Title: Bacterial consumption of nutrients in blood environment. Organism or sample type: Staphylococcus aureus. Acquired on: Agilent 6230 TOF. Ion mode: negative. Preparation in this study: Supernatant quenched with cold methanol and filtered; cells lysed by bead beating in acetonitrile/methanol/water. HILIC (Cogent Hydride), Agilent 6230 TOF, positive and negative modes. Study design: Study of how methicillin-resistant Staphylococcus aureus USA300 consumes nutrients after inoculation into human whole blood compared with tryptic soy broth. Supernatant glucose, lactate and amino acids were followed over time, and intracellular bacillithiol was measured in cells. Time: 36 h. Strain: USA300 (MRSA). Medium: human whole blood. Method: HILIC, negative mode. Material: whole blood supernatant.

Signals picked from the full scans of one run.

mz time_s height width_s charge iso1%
610.811 643 7.0e3 14 - -
160.953 643 6.7e3 9 - -
560.804 643 6.2e3 124 - -
366.138 644 1.5e4 27 - -
220.950 644 1.3e4 14 - -
517.256 644 7.4e3 159 - -
239.016 645 2.1e4 12 - -
158.988 645 2.0e4 107 - -
1022.631 645 8.3e3 7 - -
196.025 645 6.6e3 44 - -
296.976 646 6.6e3 13 - -
321.082 647 2.1e4 25 1 23
208.974 647 1.2e4 7 - -
250.129 647 1.0e4 59 - -
260.998 647 8.2e3 13 - -
253.094 647 7.9e3 19 - -
188.915 647 6.4e3 46 - -
145.967 649 1.9e4 6 - -
186.917 649 1.3e4 139 - -
298.152 649 1.1e4 43 - -
182.024 649 7.6e3 18 - -
338.867 650 1.1e4 132 - -
226.047 650 7.6e3 10 - -
217.014 654 6.9e3 16 - -
397.079 655 1.2e4 14 - -
406.856 655 9.9e3 78 - -
872.721 655 6.8e3 67 - -
694.777 656 8.7e3 69 - -
204.088 656 7.3e3 10 - -
339.216 657 1.2e4 38 - -
788.763 657 1.1e4 65 - -
626.790 657 1.0e4 92 - -
280.110 657 9.7e3 35 - -
57.976 658 1.0e4 132 - -
558.804 659 9.8e3 133 - -
778.740 659 7.3e3 48 - -
269.087 660 9.9e3 17 - -
1038.002 660 7.6e3 14 - -
856.749 660 6.7e3 36 - -
557.268 660 6.6e3 9 - -
